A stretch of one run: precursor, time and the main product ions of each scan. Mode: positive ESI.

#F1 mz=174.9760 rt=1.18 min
97.9927 -> I=195
98.9917 -> I=103
99.0551 -> I=87
99.9923 -> I=124
101.0022 -> I=79
106.9979 -> I=589
107.9913 -> I=197
114.9812 -> I=91
116.0030 -> I=999
117.0307 -> I=81
125.0088 -> I=176
125.9740 -> I=114
129.0464 -> I=97
134.9482 -> I=97
134.9769 -> I=110
136.9533 -> I=87
137.0012 -> I=653
138.9639 -> I=85
138.9920 -> I=89
140.9607 -> I=87
143.9781 -> I=79
146.0050 -> I=976
147.0025 -> I=178
152.0971 -> I=83
156.9605 -> I=195
158.0079 -> I=83
158.1181 -> I=91
174.9789 -> I=166

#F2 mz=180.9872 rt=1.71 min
88.9430 -> I=60
93.0650 -> I=72
97.9559 -> I=72
101.0013 -> I=999
102.9968 -> I=261
111.9692 -> I=68
114.9835 -> I=73
130.0388 -> I=73
134.9692 -> I=75
140.9939 -> I=99
141.9552 -> I=160
141.9765 -> I=63
145.9238 -> I=80
145.9575 -> I=61
154.0452 -> I=78
155.1093 -> I=68
159.0055 -> I=63
162.9722 -> I=152
164.9609 -> I=109
170.9632 -> I=70

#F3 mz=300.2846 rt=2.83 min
123.0472 -> I=373
140.1404 -> I=999
158.1235 -> I=366
169.1207 -> I=373
171.1327 -> I=436
181.0266 -> I=380
193.1166 -> I=408
198.9997 -> I=422
209.1512 -> I=422
219.1010 -> I=535
223.0854 -> I=387
225.0368 -> I=542
225.0721 -> I=366
235.1687 -> I=521
236.1674 -> I=373
244.2120 -> I=345
245.1273 -> I=345
253.0686 -> I=380
257.1473 -> I=394
257.2454 -> I=443
258.2475 -> I=521
263.7312 -> I=633
266.0872 -> I=366
270.1251 -> I=373
275.9893 -> I=394
281.1250 -> I=408
291.7640 -> I=401
298.1599 -> I=415

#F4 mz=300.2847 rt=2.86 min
135.0780 -> I=999
160.0742 -> I=478
161.1285 -> I=489
163.1154 -> I=808
171.0676 -> I=510
171.1203 -> I=988
172.0765 -> I=446
179.9505 -> I=510
205.1221 -> I=489
209.1497 -> I=500
210.1670 -> I=478
224.1175 -> I=531
228.0499 -> I=457
235.0949 -> I=616
237.0460 -> I=553
245.1148 -> I=510
249.1072 -> I=457
250.9578 -> I=468
252.9830 -> I=489
261.0591 -> I=478
262.1215 -> I=510
263.7287 -> I=850
275.0939 -> I=510
283.0270 -> I=478
285.0263 -> I=468
290.0856 -> I=595
293.0799 -> I=521
298.1034 -> I=500

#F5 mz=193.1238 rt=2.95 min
119.0833 -> I=539
123.0847 -> I=999
123.9629 -> I=868
131.0510 -> I=500
133.0500 -> I=526
135.0850 -> I=473
140.0480 -> I=592
144.9830 -> I=618
152.9505 -> I=526
155.9684 -> I=513
156.0231 -> I=618
158.1059 -> I=486
161.0520 -> I=776
163.0748 -> I=539
167.0179 -> I=592
177.1235 -> I=526
181.0147 -> I=460
186.0164 -> I=460
191.0655 -> I=579
191.1054 -> I=644

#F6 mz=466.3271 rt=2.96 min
159.1111 -> I=99
167.0701 -> I=134
171.0624 -> I=112
185.1270 -> I=149
209.1339 -> I=310
211.1480 -> I=105
226.1617 -> I=125
227.1416 -> I=163
237.1624 -> I=101
241.1887 -> I=121
279.0896 -> I=93
287.1840 -> I=95
303.0969 -> I=101
317.1391 -> I=126
318.0845 -> I=93
318.2159 -> I=105
319.2426 -> I=137
337.2457 -> I=257
338.2599 -> I=112
412.2821 -> I=999
413.2843 -> I=99
414.2912 -> I=192
430.2914 -> I=403
431.2952 -> I=401
448.3048 -> I=165
449.3151 -> I=139
463.1881 -> I=126
466.3270 -> I=165

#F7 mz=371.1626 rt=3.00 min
133.0867 -> I=545
134.0932 -> I=213
135.0642 -> I=122
137.0896 -> I=117
148.0694 -> I=161
149.0828 -> I=115
151.0763 -> I=119
159.1011 -> I=115
164.1063 -> I=650
165.0769 -> I=999
165.1103 -> I=185
166.1143 -> I=192
167.0872 -> I=136
168.1000 -> I=239
188.1299 -> I=126
191.1302 -> I=138
192.1106 -> I=929
194.1136 -> I=196
205.1250 -> I=199
224.1473 -> I=131
231.2200 -> I=126
243.0439 -> I=117
255.1118 -> I=115
257.1080 -> I=122
287.1102 -> I=124
320.0863 -> I=157
369.1880 -> I=161
369.2616 -> I=124

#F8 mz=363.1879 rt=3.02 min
126.1219 -> I=65
162.1002 -> I=63
168.0947 -> I=73
173.1016 -> I=68
173.1304 -> I=55
184.0751 -> I=68
193.1181 -> I=999
194.1213 -> I=194
203.0776 -> I=66
211.1001 -> I=55
213.1061 -> I=55
217.0526 -> I=58
217.0819 -> I=69
218.1271 -> I=62
223.0966 -> I=113
226.1034 -> I=63
239.0360 -> I=59
267.0686 -> I=65
273.1530 -> I=73
293.0698 -> I=59
305.2979 -> I=56
318.1201 -> I=66
322.6804 -> I=56
325.1700 -> I=58
328.6933 -> I=72
361.1574 -> I=129
361.1822 -> I=83
361.3328 -> I=58

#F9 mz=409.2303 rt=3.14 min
126.0636 -> I=208
130.0706 -> I=193
131.0463 -> I=189
167.0664 -> I=275
177.0501 -> I=193
207.0691 -> I=193
223.1232 -> I=464
237.0712 -> I=299
248.2282 -> I=197
249.1227 -> I=189
259.1746 -> I=193
270.1150 -> I=201
311.1751 -> I=197
320.1607 -> I=252
320.7344 -> I=208
323.1450 -> I=208
331.1472 -> I=350
343.1898 -> I=287
345.2133 -> I=220
363.1709 -> I=263
365.1556 -> I=193
365.1866 -> I=334
389.1940 -> I=633
391.1548 -> I=201
393.1944 -> I=287
400.1974 -> I=260
407.1293 -> I=232
407.2018 -> I=999

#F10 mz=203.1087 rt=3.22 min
107.0800 -> I=610
113.0432 -> I=711
115.0540 -> I=914
115.9610 -> I=610
121.0636 -> I=813
123.0449 -> I=644
131.0304 -> I=880
133.0614 -> I=779
133.1050 -> I=762
134.9739 -> I=610
137.9757 -> I=965
139.1143 -> I=897
142.0477 -> I=897
142.9367 -> I=644
150.1351 -> I=644
155.0102 -> I=999
157.0165 -> I=779
158.0032 -> I=864
165.1195 -> I=626
169.0119 -> I=644
170.0251 -> I=897
173.1106 -> I=626
178.1181 -> I=694
180.0609 -> I=626
185.0194 -> I=745
187.1200 -> I=694
188.9706 -> I=728
190.0529 -> I=830

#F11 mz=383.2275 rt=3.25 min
97.0254 -> I=59
109.0955 -> I=59
119.0441 -> I=63
125.0937 -> I=65
133.0706 -> I=86
133.0899 -> I=138
149.0372 -> I=75
149.0664 -> I=75
158.0533 -> I=66
166.9559 -> I=58
175.0842 -> I=65
182.0713 -> I=71
188.0141 -> I=73
197.0976 -> I=59
200.1383 -> I=63
203.1023 -> I=999
204.1105 -> I=86
209.9938 -> I=62
221.1122 -> I=100
223.0935 -> I=61
235.1100 -> I=58
246.9942 -> I=71
251.1122 -> I=65
266.1519 -> I=68
281.1147 -> I=58
292.1264 -> I=71
348.2117 -> I=62
381.1733 -> I=86

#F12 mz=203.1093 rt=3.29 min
59.9182 -> I=685
70.8884 -> I=476
75.9929 -> I=488
103.9822 -> I=453
105.0668 -> I=546
106.9399 -> I=592
119.0657 -> I=511
125.9630 -> I=500
142.9457 -> I=732
148.0957 -> I=662
149.0529 -> I=488
153.0536 -> I=511
155.9695 -> I=464
156.0402 -> I=453
159.1134 -> I=476
162.9677 -> I=557
163.1105 -> I=627
164.0749 -> I=488
164.1081 -> I=569
174.0768 -> I=476
177.9426 -> I=464
179.0435 -> I=569
180.9823 -> I=999
189.0853 -> I=581
190.0938 -> I=522
197.0515 -> I=522
200.9611 -> I=488

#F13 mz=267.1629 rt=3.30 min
97.0605 -> I=427
101.0040 -> I=681
109.0996 -> I=545
115.9395 -> I=491
116.0083 -> I=445
144.0998 -> I=382
157.0313 -> I=354
163.0694 -> I=345
163.1024 -> I=708
169.0298 -> I=436
177.0675 -> I=472
185.1159 -> I=481
188.0903 -> I=382
188.9266 -> I=336
193.0775 -> I=363
195.0294 -> I=372
197.0499 -> I=382
199.0667 -> I=427
201.0938 -> I=463
213.0766 -> I=391
216.0650 -> I=372
223.1259 -> I=372
232.1799 -> I=763
235.1311 -> I=672
247.1347 -> I=427
257.0925 -> I=363
265.1343 -> I=999
265.1742 -> I=354

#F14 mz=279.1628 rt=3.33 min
84.0746 -> I=35
101.0022 -> I=32
107.0470 -> I=35
107.0841 -> I=37
156.0130 -> I=37
157.1013 -> I=38
170.0329 -> I=35
178.9265 -> I=32
180.0438 -> I=35
181.0146 -> I=39
201.0234 -> I=33
203.1035 -> I=999
204.1031 -> I=54
208.0887 -> I=33
220.9285 -> I=35
221.1078 -> I=147
230.9807 -> I=34
231.0472 -> I=35
231.1441 -> I=38
233.1517 -> I=32
239.0848 -> I=42
240.1387 -> I=39
252.0940 -> I=42
259.1201 -> I=36
261.0943 -> I=38
264.1294 -> I=35
277.1454 -> I=112
279.1622 -> I=70

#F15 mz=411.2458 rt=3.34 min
107.0821 -> I=218
107.9696 -> I=263
131.0806 -> I=213
163.1129 -> I=232
176.1156 -> I=209
179.1158 -> I=254
193.0806 -> I=200
203.0987 -> I=222
221.1122 -> I=209
223.0980 -> I=313
231.1423 -> I=218
233.1117 -> I=881
234.1170 -> I=445
235.0919 -> I=200
237.0753 -> I=250
245.1491 -> I=222
249.0790 -> I=195
254.0352 -> I=204
285.1506 -> I=200
321.1055 -> I=218
323.1059 -> I=236
361.1777 -> I=195
363.1853 -> I=195
365.1913 -> I=250
393.2312 -> I=309
394.2474 -> I=204
395.9209 -> I=204
409.2203 -> I=999

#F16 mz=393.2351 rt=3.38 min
101.0342 -> I=112
129.0640 -> I=128
131.0783 -> I=96
141.0532 -> I=122
153.0908 -> I=106
167.0717 -> I=106
178.0491 -> I=100
191.1026 -> I=100
214.1038 -> I=128
229.0911 -> I=102
240.0587 -> I=100
245.1095 -> I=239
247.0694 -> I=110
269.0433 -> I=100
273.1003 -> I=100
288.1093 -> I=98
288.9409 -> I=98
314.1846 -> I=116
323.0665 -> I=94
339.1643 -> I=96
345.1249 -> I=98
345.1665 -> I=162
347.1735 -> I=201
356.1116 -> I=108
357.1919 -> I=148
373.1928 -> I=100
374.1799 -> I=106
391.2069 -> I=999

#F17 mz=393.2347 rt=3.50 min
123.0427 -> I=139
129.0580 -> I=145
131.0806 -> I=169
137.0570 -> I=183
179.0757 -> I=177
195.1048 -> I=151
205.0788 -> I=231
245.1104 -> I=304
256.8632 -> I=148
278.0597 -> I=174
287.1640 -> I=142
292.1946 -> I=160
305.1346 -> I=225
308.0268 -> I=151
316.1562 -> I=195
329.2046 -> I=186
340.1143 -> I=169
345.1610 -> I=296
347.1795 -> I=473
348.1449 -> I=192
348.1881 -> I=201
359.1815 -> I=171
373.1887 -> I=151
373.2373 -> I=166
378.2375 -> I=145
391.1622 -> I=189
391.2101 -> I=999
391.3046 -> I=151

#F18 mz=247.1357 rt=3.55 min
107.0861 -> I=385
117.0804 -> I=370
124.9887 -> I=393
131.0782 -> I=409
134.1080 -> I=393
134.9576 -> I=409
143.0005 -> I=385
153.0488 -> I=771
159.1160 -> I=338
162.9780 -> I=370
163.1102 -> I=393
165.0734 -> I=401
168.0661 -> I=393
177.9109 -> I=441
189.0690 -> I=504
193.1024 -> I=464
197.0472 -> I=409
200.0847 -> I=425
203.1431 -> I=425
208.0513 -> I=385
212.1375 -> I=354
213.1319 -> I=401
221.1503 -> I=354
222.0896 -> I=417
224.0010 -> I=417
227.0570 -> I=433
239.2296 -> I=354
245.0788 -> I=999

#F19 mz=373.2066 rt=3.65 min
109.0623 -> I=449
121.0987 -> I=459
142.0809 -> I=520
173.0962 -> I=530
197.0669 -> I=500
213.0972 -> I=601
215.1038 -> I=428
231.0745 -> I=581
245.0711 -> I=601
272.1044 -> I=530
274.0515 -> I=438
274.1273 -> I=489
277.2210 -> I=561
279.0662 -> I=510
284.1699 -> I=500
286.1227 -> I=561
287.1597 -> I=438
294.9569 -> I=428
312.1169 -> I=500
315.1695 -> I=438
319.2162 -> I=540
331.2469 -> I=500
337.2415 -> I=459
342.0146 -> I=540
357.1639 -> I=520
358.1647 -> I=459
371.1820 -> I=999
371.2519 -> I=571

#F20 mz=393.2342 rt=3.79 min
121.0614 -> I=191
123.0432 -> I=211
139.0744 -> I=231
153.0637 -> I=243
161.0964 -> I=215
194.1245 -> I=287
208.1509 -> I=207
234.1628 -> I=310
237.1363 -> I=243
249.1461 -> I=199
250.1197 -> I=195
251.1217 -> I=195
263.1649 -> I=275
275.0838 -> I=255
277.1145 -> I=191
288.9882 -> I=191
309.1656 -> I=513
327.1524 -> I=215
331.2287 -> I=267
345.1695 -> I=354
347.1823 -> I=406
348.1411 -> I=199
349.1918 -> I=227
373.1733 -> I=223
375.2044 -> I=310
376.2190 -> I=219
377.2274 -> I=191
391.2108 -> I=999

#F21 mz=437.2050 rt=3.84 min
123.1135 -> I=389
140.1682 -> I=398
157.0741 -> I=407
209.1153 -> I=416
229.0762 -> I=361
232.0956 -> I=453
234.1256 -> I=463
255.1402 -> I=379
265.1952 -> I=361
277.1579 -> I=564
293.1755 -> I=490
304.1132 -> I=426
313.2118 -> I=370
333.0089 -> I=398
349.6882 -> I=370
357.1643 -> I=361
361.2460 -> I=389
371.2025 -> I=361
372.2071 -> I=416
372.2540 -> I=481
378.2417 -> I=416
381.1894 -> I=389
389.9203 -> I=361
409.9806 -> I=490
412.8672 -> I=361
418.0845 -> I=472
434.1902 -> I=435
435.2324 -> I=999

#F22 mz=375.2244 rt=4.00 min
91.0521 -> I=274
107.0840 -> I=240
111.1150 -> I=229
113.0515 -> I=229
135.0801 -> I=257
142.9908 -> I=234
165.1218 -> I=251
171.1089 -> I=234
180.1023 -> I=246
181.1199 -> I=246
186.0947 -> I=234
203.1253 -> I=251
205.0817 -> I=274
213.0968 -> I=229
213.1171 -> I=268
232.1040 -> I=274
234.1158 -> I=246
251.1149 -> I=234
254.9109 -> I=251
271.0674 -> I=229
277.1400 -> I=234
279.1621 -> I=268
282.0127 -> I=257
290.0985 -> I=240
315.1548 -> I=368
328.1600 -> I=240
366.2024 -> I=318
373.1947 -> I=999

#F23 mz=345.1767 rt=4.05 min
107.0470 -> I=534
109.0996 -> I=511
121.0635 -> I=430
135.1172 -> I=616
136.0448 -> I=802
149.0968 -> I=534
159.0783 -> I=511
160.1646 -> I=441
170.1496 -> I=441
171.1012 -> I=407
177.0517 -> I=465
181.0761 -> I=476
191.1057 -> I=593
211.0275 -> I=407
223.0814 -> I=593
267.1527 -> I=453
269.1050 -> I=453
277.2004 -> I=407
281.1846 -> I=407
283.0133 -> I=441
292.1432 -> I=453
303.8419 -> I=441
318.9864 -> I=465
322.1045 -> I=511
326.2543 -> I=407
338.6839 -> I=407
343.1207 -> I=999
343.1740 -> I=418

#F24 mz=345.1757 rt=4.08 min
121.1007 -> I=816
122.0642 -> I=733
136.0489 -> I=783
137.0467 -> I=816
150.0984 -> I=816
162.0974 -> I=700
174.0453 -> I=833
175.1106 -> I=700
176.1973 -> I=633
181.0734 -> I=633
181.1163 -> I=616
191.0965 -> I=616
205.0762 -> I=666
205.0990 -> I=849
215.0219 -> I=700
215.0452 -> I=882
221.1059 -> I=666
241.1605 -> I=649
242.9318 -> I=683
260.1334 -> I=750
272.1337 -> I=999
284.9183 -> I=700
303.1657 -> I=633
305.1443 -> I=849
305.1895 -> I=683
325.1782 -> I=733
343.1496 -> I=649
343.2016 -> I=866

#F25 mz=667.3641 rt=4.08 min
52.9926 -> I=37
136.0535 -> I=46
148.0425 -> I=33
191.0968 -> I=38
203.1397 -> I=44
237.0977 -> I=30
263.0855 -> I=36
343.1373 -> I=38
345.1655 -> I=999
346.1630 -> I=254
347.1720 -> I=122
347.2575 -> I=33
348.1674 -> I=31
374.1758 -> I=31
391.2136 -> I=32
422.8711 -> I=36
428.0646 -> I=32
428.8020 -> I=30
436.2863 -> I=35
437.1764 -> I=31
438.2091 -> I=30
494.7917 -> I=33
530.9044 -> I=34
557.7712 -> I=42
568.2747 -> I=31
596.2491 -> I=31
607.2886 -> I=37
621.7203 -> I=30

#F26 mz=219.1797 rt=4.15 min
56.9634 -> I=666
91.0524 -> I=714
95.0920 -> I=634
102.0932 -> I=888
109.0996 -> I=634
110.0747 -> I=682
128.0265 -> I=808
131.0804 -> I=650
134.0665 -> I=825
134.9531 -> I=666
161.0601 -> I=714
161.1384 -> I=698
162.9761 -> I=761
169.9393 -> I=841
172.9808 -> I=634
174.0794 -> I=872
176.9457 -> I=634
180.0063 -> I=666
186.1328 -> I=650
186.9919 -> I=682
187.1062 -> I=618
195.0906 -> I=714
197.0778 -> I=666
200.0846 -> I=714
203.1410 -> I=618
204.1361 -> I=602
209.0774 -> I=602
217.0997 -> I=999

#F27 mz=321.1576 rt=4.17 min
133.0634 -> I=189
133.1001 -> I=144
137.0930 -> I=141
144.0733 -> I=151
163.1118 -> I=144
165.0859 -> I=263
172.1178 -> I=147
180.9901 -> I=138
192.1113 -> I=173
203.1090 -> I=166
203.1451 -> I=311
207.1132 -> I=195
208.9390 -> I=176
209.1145 -> I=170
214.0100 -> I=151
219.1708 -> I=429
220.1756 -> I=202
223.1673 -> I=256
241.1544 -> I=800
245.0877 -> I=160
245.1491 -> I=272
253.0202 -> I=138
259.1323 -> I=138
264.9090 -> I=147
292.2244 -> I=138
319.1174 -> I=141
319.1446 -> I=154
319.2199 -> I=999

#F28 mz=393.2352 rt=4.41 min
98.0415 -> I=245
161.0500 -> I=212
167.0586 -> I=236
205.0855 -> I=589
218.0415 -> I=231
221.1207 -> I=420
222.1133 -> I=217
223.0903 -> I=226
223.1277 -> I=811
224.1261 -> I=368
224.1648 -> I=269
225.1434 -> I=231
233.1639 -> I=495
236.1028 -> I=212
251.1227 -> I=504
289.1707 -> I=339
291.1493 -> I=391
297.1759 -> I=217
305.1673 -> I=556
317.1637 -> I=481
317.9314 -> I=226
318.1718 -> I=485
347.1826 -> I=999
373.1999 -> I=259
375.2364 -> I=217
391.1467 -> I=226
391.1966 -> I=236
391.2581 -> I=259

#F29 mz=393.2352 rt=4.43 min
147.0401 -> I=212
148.0456 -> I=184
175.0736 -> I=303
189.0909 -> I=177
205.0803 -> I=612
205.1076 -> I=188
206.0865 -> I=240
209.1236 -> I=202
223.1268 -> I=999
235.1331 -> I=167
245.1115 -> I=184
251.1265 -> I=258
275.1596 -> I=164
289.1776 -> I=170
290.1803 -> I=251
291.1604 -> I=226
294.8200 -> I=174
296.6753 -> I=184
302.8748 -> I=174
305.1703 -> I=487
317.1733 -> I=539
318.1825 -> I=470
319.1972 -> I=278
329.1297 -> I=170
347.1788 -> I=745
348.1803 -> I=275
353.2952 -> I=164
391.2254 -> I=209

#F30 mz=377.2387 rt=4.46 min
109.0994 -> I=140
139.1140 -> I=130
147.1178 -> I=133
152.0529 -> I=118
159.0931 -> I=123
174.0766 -> I=103
183.1117 -> I=135
185.0832 -> I=101
192.1133 -> I=118
195.1154 -> I=106
223.1317 -> I=187
233.1087 -> I=98
247.1220 -> I=101
249.1851 -> I=118
251.0927 -> I=130
263.1594 -> I=101
279.1538 -> I=108
279.1986 -> I=138
287.1633 -> I=101
291.1367 -> I=118
298.9245 -> I=116
329.1700 -> I=221
330.0650 -> I=128
330.1747 -> I=170
356.9149 -> I=108
375.1671 -> I=162
375.2133 -> I=999
375.2821 -> I=121

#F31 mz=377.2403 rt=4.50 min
107.0819 -> I=123
135.0615 -> I=147
177.0753 -> I=123
193.0856 -> I=126
205.0902 -> I=138
209.1069 -> I=135
210.1261 -> I=162
224.1269 -> I=213
229.1026 -> I=177
249.1474 -> I=234
251.1243 -> I=255
252.9064 -> I=141
263.1613 -> I=132
276.1473 -> I=177
277.1438 -> I=135
277.1703 -> I=144
286.9745 -> I=174
291.1198 -> I=126
291.1796 -> I=129
314.0321 -> I=171
319.1851 -> I=132
327.9855 -> I=168
328.1514 -> I=138
329.1635 -> I=189
331.7379 -> I=141
354.1416 -> I=132
375.2104 -> I=999
375.2954 -> I=183

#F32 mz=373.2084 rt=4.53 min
107.9633 -> I=328
138.0668 -> I=301
159.1117 -> I=301
189.0908 -> I=315
196.1541 -> I=281
223.0666 -> I=322
249.1100 -> I=281
249.1351 -> I=322
253.1758 -> I=281
257.1118 -> I=383
261.1472 -> I=301
263.1307 -> I=363
268.2632 -> I=424
273.1199 -> I=424
273.9360 -> I=315
277.2320 -> I=397
286.0921 -> I=315
289.1820 -> I=712
292.9637 -> I=301
293.0591 -> I=287
294.2461 -> I=301
299.1693 -> I=287
309.1979 -> I=322
315.1622 -> I=315
318.2083 -> I=458
327.1560 -> I=896
329.8919 -> I=376
371.1836 -> I=999

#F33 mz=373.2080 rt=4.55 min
115.0754 -> I=203
133.0270 -> I=250
177.0545 -> I=276
181.1164 -> I=224
205.0336 -> I=213
213.1640 -> I=187
219.0686 -> I=198
228.1761 -> I=224
229.1241 -> I=338
249.1856 -> I=239
258.0447 -> I=203
273.1823 -> I=224
275.0607 -> I=208
285.9914 -> I=213
287.1606 -> I=192
295.1586 -> I=224
295.1962 -> I=224
295.2407 -> I=229
296.1682 -> I=208
304.8943 -> I=213
315.1585 -> I=192
327.0892 -> I=239
338.0288 -> I=234
342.9023 -> I=203
357.0962 -> I=229
362.2033 -> I=255
365.6586 -> I=213
371.1797 -> I=999

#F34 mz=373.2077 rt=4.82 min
123.0779 -> I=155
134.0620 -> I=155
140.1397 -> I=155
163.9731 -> I=192
176.0732 -> I=196
181.0844 -> I=151
187.0751 -> I=253
192.1108 -> I=181
203.0802 -> I=173
203.1199 -> I=162
205.0833 -> I=177
229.1090 -> I=158
231.1501 -> I=143
232.9298 -> I=143
233.1112 -> I=302
267.1337 -> I=222
270.1542 -> I=151
275.1597 -> I=192
286.1124 -> I=151
295.2200 -> I=158
318.1729 -> I=189
324.9185 -> I=177
329.1550 -> I=155
333.1283 -> I=143
341.2088 -> I=143
363.2456 -> I=151
371.1809 -> I=999
371.2567 -> I=151

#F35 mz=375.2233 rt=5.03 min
99.9846 -> I=184
105.0670 -> I=143
109.0623 -> I=150
157.0939 -> I=143
158.9253 -> I=140
158.9580 -> I=150
171.1118 -> I=153
183.1364 -> I=164
193.0777 -> I=140
201.0828 -> I=150
207.1710 -> I=147
224.1353 -> I=174
229.1453 -> I=187
235.1284 -> I=187
270.1282 -> I=177
277.0417 -> I=147
289.1780 -> I=177
292.9436 -> I=194
309.1247 -> I=143
319.9437 -> I=187
331.1189 -> I=170
331.1863 -> I=525
339.2009 -> I=153
353.8952 -> I=150
356.8669 -> I=140
359.2151 -> I=259
372.9990 -> I=160
373.1951 -> I=999

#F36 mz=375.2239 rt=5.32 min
116.9061 -> I=421
123.1155 -> I=421
133.1257 -> I=411
143.0744 -> I=401
167.8108 -> I=490
173.0544 -> I=411
178.0969 -> I=450
189.1293 -> I=500
195.0982 -> I=470
198.9546 -> I=450
223.1303 -> I=646
231.1027 -> I=411
243.1586 -> I=490
276.1412 -> I=490
288.9273 -> I=431
290.1940 -> I=470
309.2016 -> I=529
313.2009 -> I=490
316.1951 -> I=411
329.1759 -> I=470
330.1815 -> I=764
330.3081 -> I=529
336.9319 -> I=490
337.8715 -> I=421
345.1173 -> I=431
359.2961 -> I=421
373.2001 -> I=999
373.2364 -> I=676

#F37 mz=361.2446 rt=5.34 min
101.0061 -> I=366
109.0643 -> I=207
128.0582 -> I=207
133.0981 -> I=197
134.9391 -> I=197
137.0560 -> I=197
155.0796 -> I=207
163.0415 -> I=223
169.1153 -> I=244
177.1312 -> I=266
178.0968 -> I=255
179.1049 -> I=202
226.9509 -> I=266
244.0904 -> I=271
264.2297 -> I=218
269.1475 -> I=202
279.0561 -> I=202
279.1624 -> I=223
283.1373 -> I=234
307.1190 -> I=260
317.1689 -> I=207
319.1429 -> I=202
326.9846 -> I=250
328.1302 -> I=298
329.1730 -> I=398
349.7174 -> I=207
358.1989 -> I=202
359.2193 -> I=999

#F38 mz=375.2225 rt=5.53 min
102.8730 -> I=180
187.0690 -> I=180
209.0775 -> I=184
214.1386 -> I=169
223.1296 -> I=229
228.1369 -> I=210
233.1456 -> I=180
245.0180 -> I=169
255.1401 -> I=177
261.1650 -> I=233
277.1343 -> I=177
277.2138 -> I=173
287.1339 -> I=169
297.2481 -> I=240
299.1595 -> I=368
302.1864 -> I=229
319.1856 -> I=315
326.0352 -> I=188
327.0567 -> I=173
329.1735 -> I=999
330.1755 -> I=556
330.2257 -> I=203
342.2085 -> I=237
358.2021 -> I=263
364.1908 -> I=188
373.1942 -> I=616
373.2211 -> I=387
373.2334 -> I=684

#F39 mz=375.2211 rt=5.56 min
131.0863 -> I=235
147.0755 -> I=196
148.9887 -> I=230
159.1161 -> I=230
166.0493 -> I=245
191.1037 -> I=289
201.0827 -> I=225
214.9229 -> I=191
221.0499 -> I=201
223.1381 -> I=196
233.1173 -> I=215
235.1253 -> I=225
241.1175 -> I=206
257.1727 -> I=191
259.1298 -> I=206
285.1438 -> I=201
285.9510 -> I=225
286.1496 -> I=230
287.1586 -> I=201
292.0687 -> I=279
329.1717 -> I=999
330.1794 -> I=543
345.2357 -> I=215
357.2155 -> I=313
358.1939 -> I=348
372.2766 -> I=215
373.1953 -> I=832
373.2332 -> I=377

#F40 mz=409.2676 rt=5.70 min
90.9743 -> I=310
113.0558 -> I=327
124.0492 -> I=310
140.9632 -> I=336
141.0247 -> I=428
153.0611 -> I=302
215.0336 -> I=445
219.0509 -> I=302
227.0589 -> I=310
274.9021 -> I=327
280.1648 -> I=369
281.1759 -> I=999
293.2159 -> I=503
300.8552 -> I=453
312.1448 -> I=352
320.8876 -> I=319
327.1502 -> I=352
327.1934 -> I=344
344.2192 -> I=369
355.6606 -> I=344
359.6733 -> I=394
365.1676 -> I=344
369.8838 -> I=319
378.1443 -> I=487
386.2417 -> I=327
393.1254 -> I=369
405.2661 -> I=369
407.1732 -> I=310

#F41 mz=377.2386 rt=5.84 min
123.0756 -> I=573
149.0662 -> I=425
150.0593 -> I=342
154.0475 -> I=398
166.0952 -> I=463
209.1262 -> I=444
211.1112 -> I=407
223.1437 -> I=370
232.1435 -> I=370
234.1598 -> I=416
235.1280 -> I=379
236.1262 -> I=490
248.1432 -> I=361
253.1535 -> I=610
265.1199 -> I=351
287.1331 -> I=601
291.1634 -> I=481
297.1880 -> I=555
298.1750 -> I=407
298.9591 -> I=425
307.0176 -> I=453
334.1131 -> I=472
339.1490 -> I=388
354.1979 -> I=388
359.2133 -> I=869
360.6778 -> I=416
369.2636 -> I=361
375.2112 -> I=999

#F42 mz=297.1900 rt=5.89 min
125.1156 -> I=622
151.1094 -> I=463
157.0888 -> I=500
163.1407 -> I=463
199.9637 -> I=646
202.0038 -> I=560
211.0565 -> I=622
215.0074 -> I=658
217.0640 -> I=439
218.9688 -> I=439
222.1609 -> I=463
223.0458 -> I=451
226.9389 -> I=475
226.9629 -> I=548
235.8857 -> I=439
239.2296 -> I=487
249.1584 -> I=512
253.9778 -> I=548
258.0414 -> I=463
259.0816 -> I=475
261.0138 -> I=622
266.2524 -> I=439
273.1131 -> I=475
274.8989 -> I=451
275.1563 -> I=695
293.9867 -> I=560
295.1938 -> I=695
295.2331 -> I=999

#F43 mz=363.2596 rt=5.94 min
107.0471 -> I=208
109.0664 -> I=271
128.1551 -> I=239
132.9283 -> I=213
137.1260 -> I=271
151.0658 -> I=224
158.9623 -> I=453
163.0874 -> I=208
167.0793 -> I=198
172.1261 -> I=229
185.1675 -> I=224
232.1378 -> I=265
237.1777 -> I=213
253.1412 -> I=219
254.9050 -> I=224
264.0361 -> I=213
277.1344 -> I=364
278.8900 -> I=198
285.1538 -> I=219
300.8830 -> I=234
306.0702 -> I=234
319.6660 -> I=338
330.3406 -> I=208
339.9050 -> I=198
351.8051 -> I=276
358.1313 -> I=291
361.1711 -> I=375
361.2339 -> I=999

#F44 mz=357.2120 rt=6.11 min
169.0427 -> I=424
205.1018 -> I=380
220.9311 -> I=460
253.1472 -> I=336
256.3080 -> I=371
263.1209 -> I=407
280.9209 -> I=416
281.1634 -> I=362
284.8981 -> I=486
296.2815 -> I=389
309.1347 -> I=407
314.1205 -> I=354
328.0470 -> I=380
328.9561 -> I=433
329.1656 -> I=336
331.2990 -> I=999
331.8178 -> I=380
332.3031 -> I=495
332.3365 -> I=380
333.3191 -> I=407
339.0721 -> I=398
339.2023 -> I=362
341.2049 -> I=424
347.2240 -> I=354
354.3275 -> I=743
355.1736 -> I=389
355.2514 -> I=407
355.3249 -> I=708

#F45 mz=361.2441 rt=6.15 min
93.0708 -> I=218
118.9182 -> I=145
136.0444 -> I=172
143.0196 -> I=134
143.0863 -> I=325
158.9662 -> I=134
207.1082 -> I=122
212.1510 -> I=145
215.1476 -> I=149
221.1061 -> I=142
226.9547 -> I=145
271.1695 -> I=134
281.1899 -> I=260
287.1471 -> I=176
299.1971 -> I=172
317.2152 -> I=149
332.3007 -> I=218
338.9846 -> I=153
339.2229 -> I=157
359.0849 -> I=138
359.1655 -> I=161
359.2162 -> I=999
359.2608 -> I=149

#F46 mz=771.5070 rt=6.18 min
195.0020 -> I=999
226.9495 -> I=771
230.9113 -> I=946
313.0989 -> I=666
430.9072 -> I=666
440.8511 -> I=684
441.3109 -> I=613
467.2283 -> I=719
468.6664 -> I=841
511.3184 -> I=736
544.7387 -> I=666
640.7232 -> I=649
685.3831 -> I=736
719.4048 -> I=719
726.0935 -> I=736
744.1175 -> I=649
769.3334 -> I=508
769.3818 -> I=578

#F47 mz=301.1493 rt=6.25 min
169.1075 -> I=653
174.9182 -> I=466
183.0823 -> I=640
184.1153 -> I=560
186.1084 -> I=533
208.9220 -> I=493
212.9140 -> I=479
214.1559 -> I=479
223.1290 -> I=533
229.1513 -> I=479
230.1192 -> I=479
245.0802 -> I=586
253.0713 -> I=506
255.1877 -> I=653
257.1819 -> I=533
258.2787 -> I=999
263.0306 -> I=680
279.0549 -> I=440
285.1401 -> I=466
291.1778 -> I=493
299.1417 -> I=880
299.1938 -> I=546
299.3449 -> I=466

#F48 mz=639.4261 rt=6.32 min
153.0538 -> I=369
158.9601 -> I=378
193.0829 -> I=378
206.1209 -> I=405
226.9506 -> I=369
271.1203 -> I=378
287.1488 -> I=405
288.9104 -> I=504
293.1888 -> I=459
296.9943 -> I=387
302.1237 -> I=396
308.2574 -> I=396
318.1163 -> I=477
345.2061 -> I=432
359.2193 -> I=999
361.2274 -> I=971
375.1798 -> I=432
388.8515 -> I=414
389.1734 -> I=378
401.2375 -> I=378
451.8428 -> I=396
506.8722 -> I=450
508.4911 -> I=450
518.8348 -> I=414
524.8183 -> I=468
542.7149 -> I=396
567.7487 -> I=531
620.3370 -> I=414

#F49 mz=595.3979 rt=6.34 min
140.9586 -> I=574
158.9604 -> I=528
183.0879 -> I=471
184.1042 -> I=482
200.0932 -> I=528
221.0676 -> I=460
232.0983 -> I=655
243.1306 -> I=482
275.1201 -> I=471
276.1412 -> I=505
288.9645 -> I=563
291.0898 -> I=436
301.1277 -> I=540
306.9030 -> I=528
315.1887 -> I=609
320.2570 -> I=517
341.2021 -> I=482
347.1169 -> I=494
373.1719 -> I=460
385.2333 -> I=448
441.8921 -> I=551
469.2467 -> I=999
472.8681 -> I=551
482.8754 -> I=460
508.2533 -> I=460
510.2835 -> I=505
527.1901 -> I=460
590.8187 -> I=448

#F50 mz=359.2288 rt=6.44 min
105.0587 -> I=195
141.1003 -> I=272
158.9603 -> I=195
173.0672 -> I=236
177.0887 -> I=210
178.0568 -> I=195
189.0844 -> I=466
200.1719 -> I=210
220.9431 -> I=374
221.8582 -> I=225
223.9473 -> I=277
229.1173 -> I=579
244.1373 -> I=215
250.8943 -> I=251
262.0469 -> I=205
270.1547 -> I=743
271.1746 -> I=225
289.9259 -> I=210
307.1223 -> I=282
311.2030 -> I=210
312.1632 -> I=343
319.1818 -> I=302
321.9508 -> I=251
323.0875 -> I=210
326.1428 -> I=292
341.1976 -> I=230
348.2522 -> I=215
357.2032 -> I=999

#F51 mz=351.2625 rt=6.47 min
123.0440 -> I=275
123.1177 -> I=196
133.0981 -> I=233
145.1052 -> I=196
162.1381 -> I=196
163.1091 -> I=201
175.1053 -> I=191
180.1113 -> I=205
189.1225 -> I=191
193.1219 -> I=229
211.1288 -> I=373
221.1504 -> I=345
229.1271 -> I=229
247.1597 -> I=229
273.2908 -> I=219
277.2155 -> I=439
279.2224 -> I=191
287.1985 -> I=275
305.2126 -> I=999
306.2131 -> I=345
313.2881 -> I=350
323.2551 -> I=341
325.2760 -> I=243
331.3011 -> I=826
332.2171 -> I=201
333.2364 -> I=383
334.2482 -> I=196
349.1746 -> I=476

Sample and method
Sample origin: Cyanobacteria
MS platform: maXis
Preparation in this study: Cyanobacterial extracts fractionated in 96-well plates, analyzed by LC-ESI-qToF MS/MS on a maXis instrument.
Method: LC-ESI-qToF MS/MS, maXis
Study: Cyanobacteria
MassIVE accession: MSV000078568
